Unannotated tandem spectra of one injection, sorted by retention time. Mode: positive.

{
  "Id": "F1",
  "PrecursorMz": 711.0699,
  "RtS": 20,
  "peak_list": [[177.032, 13], [179.029, 10], [283.032, 11], [285.029, 15], [287.026, 4], [336.033, 50], [338.030, 100], [340.026, 35], [389.032, 5], [391.029, 13], [393.026, 6], [442.032, 8], [444.030, 35], [446.026, 24], [495.032, 3], [497.029, 16], [499.026, 16], [550.030, 1], [551.028, 2], [552.025, 2], [603.028, 1], [605.026, 3], [658.026, 4]]
}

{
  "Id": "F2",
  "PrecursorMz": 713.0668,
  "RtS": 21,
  "peak_list": [[177.043, 13], [179.040, 14], [181.037, 3], [283.049, 8], [285.047, 19], [287.043, 11], [336.053, 29], [338.051, 100], [340.048, 80], [342.044, 16], [389.056, 3], [391.053, 14], [393.050, 17], [395.046, 4], [442.060, 4], [444.056, 29], [446.053, 49], [448.050, 19], [497.059, 11], [499.057, 29], [501.054, 18], [551.062, 3], [552.061, 5], [553.060, 3], [605.062, 3], [607.061, 4], [660.063, 6], [713.066, 19]]
}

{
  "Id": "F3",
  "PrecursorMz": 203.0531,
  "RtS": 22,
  "peak_list": [[104.991, 2], [120.966, 100], [162.052, 2], [162.113, 4], [203.052, 35]]
}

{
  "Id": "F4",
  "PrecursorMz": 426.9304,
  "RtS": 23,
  "peak_list": [[98.918, 17], [112.895, 42], [114.893, 29], [136.940, 17], [138.938, 56], [164.994, 8], [202.968, 26], [218.942, 15], [220.941, 88], [246.782, 11], [262.925, 100], [262.980, 16], [268.829, 12], [270.827, 32], [276.895, 10], [284.971, 13], [284.981, 9], [292.872, 19], [294.872, 13], [300.943, 18], [302.945, 70], [328.990, 14], [344.983, 21], [345.029, 11], [345.086, 14], [366.975, 7], [390.980, 26], [426.932, 46]]
}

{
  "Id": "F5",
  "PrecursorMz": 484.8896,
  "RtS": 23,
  "peak_list": [[112.893, 26], [136.939, 53], [138.936, 98], [140.936, 43], [202.969, 47], [207.012, 29], [220.938, 67], [222.938, 43], [222.987, 86], [244.969, 31], [262.924, 83], [268.827, 54], [270.834, 24], [292.877, 49], [302.949, 39], [304.941, 57], [316.922, 40], [319.921, 23], [320.917, 100], [344.981, 40], [386.771, 43], [386.953, 26], [386.990, 40], [387.070, 30], [390.985, 25], [426.928, 52], [427.146, 25], [484.891, 30]]
}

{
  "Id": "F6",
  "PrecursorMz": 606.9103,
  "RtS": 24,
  "peak_list": [[114.892, 28], [136.939, 44], [218.940, 30], [222.988, 21], [234.915, 20], [262.926, 26], [270.826, 18], [278.897, 60], [284.971, 31], [292.874, 40], [294.872, 25], [300.944, 45], [310.846, 26], [312.846, 21], [316.920, 31], [320.919, 35], [344.978, 20], [360.956, 20], [410.822, 21], [442.903, 65], [450.804, 19], [485.197, 44], [508.792, 62], [508.939, 32], [508.980, 26], [524.900, 26], [525.056, 21], [606.908, 100]]
}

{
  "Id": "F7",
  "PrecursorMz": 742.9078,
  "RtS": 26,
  "peak_list": [[136.939, 30], [202.973, 5], [218.942, 56], [234.917, 24], [284.977, 8], [292.875, 5], [300.945, 71], [316.919, 93], [332.894, 16], [382.947, 14], [398.924, 37], [448.980, 5], [464.950, 29], [480.926, 86], [496.899, 46], [512.887, 5], [530.989, 5], [531.146, 5], [562.930, 65], [562.962, 6], [578.902, 100], [594.872, 10], [618.209, 5], [644.935, 19], [660.905, 30], [676.880, 42], [677.283, 17], [742.905, 56]]
}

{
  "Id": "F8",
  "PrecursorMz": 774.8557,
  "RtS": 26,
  "peak_list": [[136.938, 31], [218.942, 62], [234.917, 23], [284.969, 22], [300.946, 85], [316.919, 99], [316.939, 12], [332.891, 18], [382.954, 16], [398.923, 45], [414.897, 18], [464.953, 44], [480.925, 85], [496.901, 100], [512.874, 44], [562.761, 24], [562.928, 93], [578.898, 83], [594.884, 43], [610.849, 13], [644.924, 14], [660.922, 15], [676.883, 73], [742.909, 75], [742.961, 17], [743.375, 18], [743.411, 15], [774.853, 94]]
}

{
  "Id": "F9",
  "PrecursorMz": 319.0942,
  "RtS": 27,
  "peak_list": [[94.930, 3], [94.939, 1], [107.087, 1], [136.938, 14], [138.938, 28], [150.937, 1], [158.954, 1], [160.898, 2], [176.875, 2], [179.078, 1], [218.943, 3], [218.956, 1], [220.940, 11], [236.918, 6], [274.909, 2], [294.869, 3], [294.934, 2], [295.012, 34], [295.099, 2], [295.133, 3], [295.171, 1], [295.225, 2], [319.093, 100]]
}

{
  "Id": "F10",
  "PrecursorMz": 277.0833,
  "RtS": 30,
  "peak_list": [[112.896, 23], [136.940, 4], [179.115, 7], [203.091, 10], [277.083, 100]]
}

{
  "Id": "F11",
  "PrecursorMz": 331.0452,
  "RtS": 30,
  "peak_list": [[56.965, 10], [112.904, 5], [114.895, 3], [125.105, 2], [149.021, 3], [156.031, 4], [166.949, 22], [199.074, 9], [213.057, 6], [215.066, 16], [217.087, 2], [219.066, 4], [225.054, 13], [243.063, 25], [261.076, 14], [269.039, 15], [277.083, 96], [277.113, 26], [277.139, 2], [278.214, 10], [287.059, 44], [296.234, 14], [296.252, 5], [305.063, 18], [305.082, 5], [331.042, 100]]
}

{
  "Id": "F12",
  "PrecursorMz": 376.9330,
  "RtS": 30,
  "peak_list": [[114.891, 7], [135.080, 6], [136.939, 21], [136.950, 7], [145.101, 6], [181.122, 7], [191.100, 13], [209.117, 11], [210.124, 7], [213.161, 7], [221.153, 7], [274.974, 17], [277.085, 15], [278.896, 6], [278.949, 13], [292.989, 11], [294.930, 44], [302.028, 17], [329.232, 9], [331.194, 5], [345.990, 7], [346.020, 100], [355.262, 61], [359.266, 10], [373.173, 72], [373.217, 60], [373.273, 34], [376.933, 42]]
}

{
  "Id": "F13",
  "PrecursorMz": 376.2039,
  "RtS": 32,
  "peak_list": [[88.119, 2], [133.027, 6], [135.080, 66], [147.121, 11], [155.107, 9], [161.093, 8], [175.147, 18], [191.105, 88], [193.159, 18], [209.116, 100], [215.995, 3], [228.194, 32], [302.187, 23]]
}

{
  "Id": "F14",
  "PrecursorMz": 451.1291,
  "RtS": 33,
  "peak_list": [[133.063, 3], [135.078, 16], [161.091, 5], [173.130, 3], [176.880, 5], [191.106, 19], [209.118, 27], [228.199, 9], [282.928, 6], [285.190, 2], [287.162, 8], [302.190, 9], [331.126, 9], [376.154, 5], [376.195, 15], [376.215, 34], [376.223, 11], [376.256, 17], [390.980, 28], [408.961, 20], [434.155, 20], [434.164, 14], [434.204, 10], [434.262, 10], [451.133, 100]]
}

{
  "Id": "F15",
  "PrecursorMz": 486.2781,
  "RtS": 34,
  "peak_list": [[71.066, 5], [100.112, 7], [119.087, 13], [177.112, 3], [231.190, 4], [282.140, 3], [294.933, 7], [371.217, 4], [371.234, 6], [376.926, 5], [387.172, 6], [415.124, 6], [415.280, 5], [416.216, 27], [423.271, 5], [426.139, 11], [429.279, 9], [441.197, 5], [469.347, 24], [473.167, 3], [473.261, 86], [473.320, 3], [474.894, 5], [475.152, 5], [475.183, 5], [475.230, 4], [475.266, 29], [475.288, 100]]
}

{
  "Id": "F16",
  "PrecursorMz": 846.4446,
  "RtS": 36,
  "peak_list": [[119.085, 13], [135.080, 5], [281.138, 10], [295.117, 2], [397.201, 2], [413.887, 2], [415.210, 100], [432.236, 43], [846.439, 25]]
}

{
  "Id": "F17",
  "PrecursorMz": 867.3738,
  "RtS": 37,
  "peak_list": [[451.722, 4], [453.165, 100], [454.057, 8], [454.078, 4], [454.243, 7], [454.288, 2], [454.380, 7], [454.409, 8], [454.555, 21], [454.721, 13], [454.880, 9], [455.056, 7], [867.367, 21]]
}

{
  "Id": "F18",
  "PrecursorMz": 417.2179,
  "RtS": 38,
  "peak_list": [[107.084, 3], [115.052, 1], [117.068, 3], [119.085, 100], [120.089, 64], [121.091, 20], [133.065, 4], [134.069, 2], [135.079, 8], [136.083, 5], [137.086, 3], [147.061, 1], [282.142, 1], [297.124, 2], [397.200, 3], [414.212, 4], [417.216, 61]]
}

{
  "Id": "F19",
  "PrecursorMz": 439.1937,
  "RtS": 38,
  "peak_list": [[119.086, 3], [120.091, 2], [135.080, 6], [136.084, 4], [137.086, 2], [281.140, 1], [282.141, 2], [283.142, 3], [399.209, 2], [415.893, 1], [416.212, 4], [417.217, 90], [434.246, 10], [439.199, 100]]
}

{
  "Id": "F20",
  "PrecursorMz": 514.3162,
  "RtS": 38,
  "peak_list": [[83.086, 1], [100.112, 13], [119.085, 11], [124.993, 1], [135.081, 2], [161.009, 1], [269.072, 1], [281.133, 2], [283.074, 1], [367.990, 1], [379.102, 1], [380.108, 1], [415.212, 13], [417.215, 17], [434.238, 4], [438.190, 1], [439.124, 1], [439.199, 85], [439.235, 3], [454.157, 3], [454.177, 1], [472.170, 4], [514.314, 100]]
}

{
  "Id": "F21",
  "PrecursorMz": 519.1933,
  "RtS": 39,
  "peak_list": [[303.113, 1], [415.210, 6], [417.214, 2], [437.192, 100], [439.198, 7], [454.160, 1], [459.174, 3], [514.180, 13], [514.315, 40], [519.196, 11]]
}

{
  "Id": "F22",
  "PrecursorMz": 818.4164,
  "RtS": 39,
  "peak_list": [[119.084, 13], [135.080, 4], [281.137, 5], [295.119, 2], [331.130, 2], [387.188, 19], [404.211, 6], [413.884, 1], [415.211, 100], [417.215, 1], [432.239, 46], [437.194, 37], [453.165, 3], [459.180, 1], [514.185, 3], [514.317, 4], [519.191, 5], [519.326, 6], [818.420, 20]]
}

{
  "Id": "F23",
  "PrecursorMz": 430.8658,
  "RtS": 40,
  "peak_list": [[119.086, 41], [120.087, 1], [129.056, 6], [133.064, 100], [133.100, 5], [134.067, 4], [135.079, 19], [135.090, 4], [136.079, 2], [136.088, 1], [147.065, 3], [147.115, 2], [151.077, 3], [161.129, 1], [173.097, 2], [187.105, 2], [187.150, 1], [195.138, 2], [279.120, 12], [279.145, 4], [281.137, 10], [297.134, 42], [395.291, 11], [397.198, 7], [414.191, 3], [415.208, 41]]
}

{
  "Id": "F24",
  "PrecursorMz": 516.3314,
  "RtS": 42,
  "peak_list": [[101.107, 2], [102.128, 36], [119.085, 1], [415.209, 2], [451.722, 1], [453.167, 100], [516.330, 56]]
}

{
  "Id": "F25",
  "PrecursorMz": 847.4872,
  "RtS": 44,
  "peak_list": [[119.086, 14], [120.089, 3], [135.080, 4], [281.138, 7], [282.141, 3], [295.117, 2], [397.201, 1], [398.204, 1], [415.212, 100], [416.216, 98], [432.238, 37], [433.242, 37]]
}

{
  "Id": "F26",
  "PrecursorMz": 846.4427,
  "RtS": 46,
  "peak_list": [[119.086, 9], [135.080, 3], [281.139, 6], [295.118, 1], [397.201, 1], [415.212, 100], [432.239, 27], [460.270, 1], [846.444, 11]]
}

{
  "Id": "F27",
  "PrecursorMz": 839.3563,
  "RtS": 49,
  "peak_list": [[415.209, 1], [425.148, 40], [453.167, 100], [454.169, 2], [455.169, 2], [514.183, 4], [514.316, 7], [514.395, 2], [839.352, 22]]
}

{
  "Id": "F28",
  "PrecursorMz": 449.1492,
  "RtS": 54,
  "peak_list": [[57.071, 1], [83.050, 1], [147.115, 2], [151.016, 2], [163.015, 2], [175.015, 3], [208.953, 1], [247.132, 1], [260.992, 10], [263.128, 3], [321.919, 2], [335.952, 1], [337.022, 47], [391.171, 2], [393.086, 100], [397.079, 1], [397.198, 9], [397.229, 1], [411.102, 1], [431.891, 6], [432.244, 1], [442.259, 46], [449.148, 98]]
}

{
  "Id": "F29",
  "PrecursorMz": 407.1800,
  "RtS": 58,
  "peak_list": [[133.065, 2], [175.018, 2], [227.048, 2], [235.147, 1], [283.112, 1], [287.069, 6], [292.982, 2], [295.028, 1], [295.036, 1], [338.967, 1], [343.131, 21], [347.021, 1], [351.097, 4], [361.180, 1], [399.194, 14], [399.245, 2], [399.292, 1], [399.330, 1], [407.183, 100]]
}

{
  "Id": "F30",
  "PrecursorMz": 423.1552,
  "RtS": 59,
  "peak_list": [[119.086, 2], [133.065, 2], [135.079, 2], [145.102, 1], [159.116, 1], [173.098, 1], [175.017, 1], [199.108, 1], [207.101, 1], [219.172, 1], [247.132, 1], [263.128, 16], [280.128, 1], [289.146, 1], [343.133, 1], [346.018, 1], [349.121, 1], [350.098, 7], [379.203, 1], [397.201, 45], [399.194, 1], [406.161, 9], [407.130, 2], [407.182, 6], [414.227, 18], [414.289, 1], [414.327, 1], [423.157, 100]]
}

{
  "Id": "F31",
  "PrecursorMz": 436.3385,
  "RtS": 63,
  "peak_list": [[119.085, 7], [135.115, 6], [145.101, 12], [149.024, 7], [155.081, 8], [159.078, 13], [160.128, 6], [173.096, 28], [173.131, 18], [187.110, 10], [201.127, 10], [215.143, 40], [217.159, 6], [219.136, 15], [272.259, 29], [313.120, 100], [355.305, 7], [359.295, 10], [369.181, 43], [373.177, 6], [373.313, 6], [383.295, 22], [386.210, 35], [386.277, 8], [391.280, 5], [401.311, 17], [419.317, 61], [436.343, 72]]
}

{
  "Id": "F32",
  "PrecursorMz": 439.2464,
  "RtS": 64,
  "peak_list": [[119.084, 71], [133.068, 26], [143.086, 5], [187.144, 5], [195.126, 12], [213.165, 7], [215.138, 24], [261.114, 47], [272.259, 7], [313.124, 34], [319.259, 7], [335.127, 11], [335.217, 7], [359.293, 19], [369.184, 29], [373.176, 21], [383.296, 16], [386.316, 7], [401.289, 13], [401.306, 32], [419.311, 64], [422.335, 5], [436.161, 96], [436.182, 28], [436.249, 5], [436.266, 21], [436.343, 100], [439.248, 64]]
}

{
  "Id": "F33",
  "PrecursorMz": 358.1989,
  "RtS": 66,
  "peak_list": [[59.064, 17], [91.055, 20], [128.078, 12], [149.024, 6], [165.070, 7], [227.050, 31], [228.050, 8], [256.966, 42], [274.971, 41], [283.110, 48], [292.979, 13], [313.147, 14], [321.239, 100], [335.066, 10], [337.208, 48], [339.168, 19], [339.195, 5], [339.256, 19], [341.091, 80], [341.201, 19], [358.203, 49]]
}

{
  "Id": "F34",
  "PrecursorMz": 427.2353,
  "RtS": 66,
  "peak_list": [[59.063, 55], [88.111, 7], [119.086, 7], [143.077, 4], [149.024, 71], [167.035, 2], [173.094, 4], [177.105, 2], [191.078, 2], [209.084, 9], [279.155, 15], [331.046, 10], [337.182, 16], [345.231, 8], [355.107, 11], [372.311, 79], [391.158, 45], [391.194, 93], [391.227, 6], [391.243, 4], [391.287, 37], [409.179, 23], [410.285, 9], [427.239, 100]]
}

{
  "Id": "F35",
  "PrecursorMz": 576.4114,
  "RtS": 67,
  "peak_list": [[125.000, 2], [184.073, 54], [277.217, 1], [447.259, 1], [516.304, 1], [518.322, 6], [550.330, 6], [559.379, 4], [568.337, 100], [576.409, 21]]
}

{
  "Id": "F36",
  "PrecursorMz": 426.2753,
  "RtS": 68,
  "peak_list": [[88.111, 1], [131.088, 1], [133.067, 2], [134.106, 3], [135.081, 6], [136.082, 3], [145.099, 3], [146.101, 1], [157.104, 3], [161.094, 2], [175.132, 2], [199.110, 2], [207.100, 10], [208.106, 9], [208.124, 1], [217.121, 1], [263.128, 7], [264.130, 6], [356.973, 2], [381.260, 2], [381.337, 2], [397.037, 2], [397.198, 30], [398.202, 53], [398.247, 6], [398.327, 100], [400.445, 2], [409.281, 8]]
}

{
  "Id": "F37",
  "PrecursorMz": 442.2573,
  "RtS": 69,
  "peak_list": [[83.049, 3], [119.085, 18], [129.052, 3], [133.061, 3], [135.079, 10], [135.097, 2], [142.075, 2], [145.100, 3], [149.096, 2], [157.100, 2], [161.094, 2], [173.097, 3], [175.133, 2], [199.113, 1], [199.125, 2], [207.100, 9], [208.102, 1], [263.127, 38], [264.130, 4], [339.251, 2], [395.934, 5], [397.200, 100], [398.204, 25], [398.324, 52], [425.232, 1], [426.278, 4], [426.306, 4], [442.258, 23]]
}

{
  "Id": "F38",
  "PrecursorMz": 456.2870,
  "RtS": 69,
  "peak_list": [[59.062, 14], [60.066, 2], [88.113, 2], [119.083, 3], [129.052, 2], [135.081, 6], [156.137, 12], [157.118, 2], [171.118, 2], [199.109, 2], [207.099, 10], [207.110, 3], [263.127, 49], [397.201, 100], [398.206, 16], [398.235, 5], [398.281, 3], [398.326, 23], [400.217, 4], [425.288, 3], [425.307, 8], [425.335, 3], [442.257, 26], [442.279, 3], [442.305, 8], [442.357, 23], [456.284, 47]]
}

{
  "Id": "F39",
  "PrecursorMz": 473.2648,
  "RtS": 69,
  "peak_list": [[59.062, 25], [125.000, 3], [184.073, 36], [281.147, 4], [285.250, 6], [397.197, 14], [398.314, 5], [398.330, 2], [415.209, 17], [419.180, 5], [442.349, 3], [450.295, 15], [456.269, 3], [460.267, 27], [460.293, 3], [468.307, 100], [468.346, 4], [473.263, 54]]
}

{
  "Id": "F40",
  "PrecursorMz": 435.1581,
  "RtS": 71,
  "peak_list": [[119.084, 2], [135.078, 5], [142.074, 1], [143.013, 2], [145.101, 1], [158.104, 3], [175.104, 2], [199.073, 30], [199.106, 3], [199.130, 2], [207.100, 3], [208.102, 3], [208.115, 2], [209.108, 2], [263.134, 4], [264.133, 2], [265.150, 4], [292.995, 3], [299.160, 38], [338.973, 6], [356.973, 5], [398.331, 1], [399.206, 27], [399.246, 100], [399.330, 68], [435.158, 47]]
}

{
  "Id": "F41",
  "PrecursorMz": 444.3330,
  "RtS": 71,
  "peak_list": [[57.073, 12], [89.059, 3], [119.084, 3], [119.098, 3], [121.065, 13], [121.075, 4], [133.065, 6], [133.085, 17], [147.080, 6], [148.136, 2], [165.092, 10], [199.070, 12], [209.115, 10], [233.193, 7], [265.132, 3], [271.151, 4], [299.162, 21], [315.181, 87], [333.174, 3], [338.965, 6], [399.209, 33], [399.247, 91], [399.304, 6], [399.329, 42], [427.211, 5], [427.306, 100], [435.153, 46], [435.177, 3]]
}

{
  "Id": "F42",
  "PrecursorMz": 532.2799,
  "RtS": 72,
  "peak_list": [[104.108, 4], [131.087, 1], [133.095, 2], [159.114, 1], [165.087, 1], [277.212, 2], [311.255, 1], [354.283, 5], [385.273, 100], [403.224, 2], [457.232, 16], [467.274, 4], [473.205, 9], [496.326, 5], [508.282, 4], [515.359, 11], [516.302, 33], [524.607, 2], [526.290, 59], [526.344, 9], [530.676, 1], [532.278, 71]]
}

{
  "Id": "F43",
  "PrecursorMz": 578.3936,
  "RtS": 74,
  "peak_list": [[184.072, 25], [185.077, 6], [186.078, 3], [451.163, 2], [502.329, 2], [507.246, 10], [520.340, 41], [550.323, 1], [552.332, 7], [558.294, 1], [566.320, 16], [570.345, 100], [578.395, 6]]
}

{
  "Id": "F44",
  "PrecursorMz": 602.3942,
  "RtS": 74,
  "peak_list": [[104.107, 2], [184.073, 32], [502.331, 2], [507.243, 2], [520.339, 23], [526.325, 3], [544.339, 100], [552.331, 3], [561.278, 1], [566.320, 5], [570.346, 22], [578.334, 1], [578.389, 2], [590.319, 1], [602.391, 9]]
}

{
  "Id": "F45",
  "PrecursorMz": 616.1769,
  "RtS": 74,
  "peak_list": [[184.072, 9], [498.148, 2], [507.241, 1], [520.338, 4], [526.327, 2], [544.339, 42], [557.162, 10], [566.323, 1], [570.341, 5], [602.317, 1], [602.338, 1], [602.386, 4], [616.176, 100]]
}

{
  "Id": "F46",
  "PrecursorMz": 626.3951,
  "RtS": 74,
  "peak_list": [[104.108, 2], [184.072, 6], [498.147, 3], [520.334, 2], [526.334, 1], [543.120, 1], [544.335, 16], [550.327, 2], [557.164, 19], [566.312, 2], [568.338, 39], [614.205, 2], [616.176, 100], [616.224, 1], [626.395, 5]]
}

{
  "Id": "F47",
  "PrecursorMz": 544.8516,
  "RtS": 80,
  "peak_list": [[60.083, 1], [86.098, 4], [104.108, 15], [105.111, 1], [125.000, 6], [184.073, 100], [185.076, 7], [258.110, 2], [526.329, 17], [527.333, 11], [542.601, 1]]
}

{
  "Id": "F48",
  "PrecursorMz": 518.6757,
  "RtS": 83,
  "peak_list": [[104.105, 1], [146.980, 7], [184.072, 5], [263.239, 3], [306.281, 5], [313.274, 8], [337.274, 64], [417.237, 2], [434.258, 2], [459.247, 16], [460.281, 18], [473.194, 3], [478.292, 100]]
}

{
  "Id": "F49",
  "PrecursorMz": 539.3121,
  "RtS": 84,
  "peak_list": [[104.108, 4], [125.000, 1], [184.072, 21], [185.075, 7], [186.077, 5], [319.194, 1], [337.205, 3], [337.274, 2], [473.194, 4], [499.209, 1], [502.327, 9], [504.333, 13], [520.341, 1], [522.345, 100], [539.312, 1]]
}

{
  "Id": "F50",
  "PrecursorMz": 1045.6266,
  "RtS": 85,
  "peak_list": [[125.000, 2], [184.073, 34], [485.259, 1], [520.338, 22], [526.330, 14], [542.319, 2], [543.321, 2], [544.339, 100], [568.339, 2], [1045.638, 55]]
}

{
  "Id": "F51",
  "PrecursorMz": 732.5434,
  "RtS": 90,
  "peak_list": [[89.061, 1], [133.086, 4], [177.111, 3], [221.139, 1], [459.281, 1], [503.308, 3], [547.333, 15], [614.182, 1], [688.520, 15], [715.519, 2], [730.218, 1], [732.548, 100]]
}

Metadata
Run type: pooled QC
Dataset: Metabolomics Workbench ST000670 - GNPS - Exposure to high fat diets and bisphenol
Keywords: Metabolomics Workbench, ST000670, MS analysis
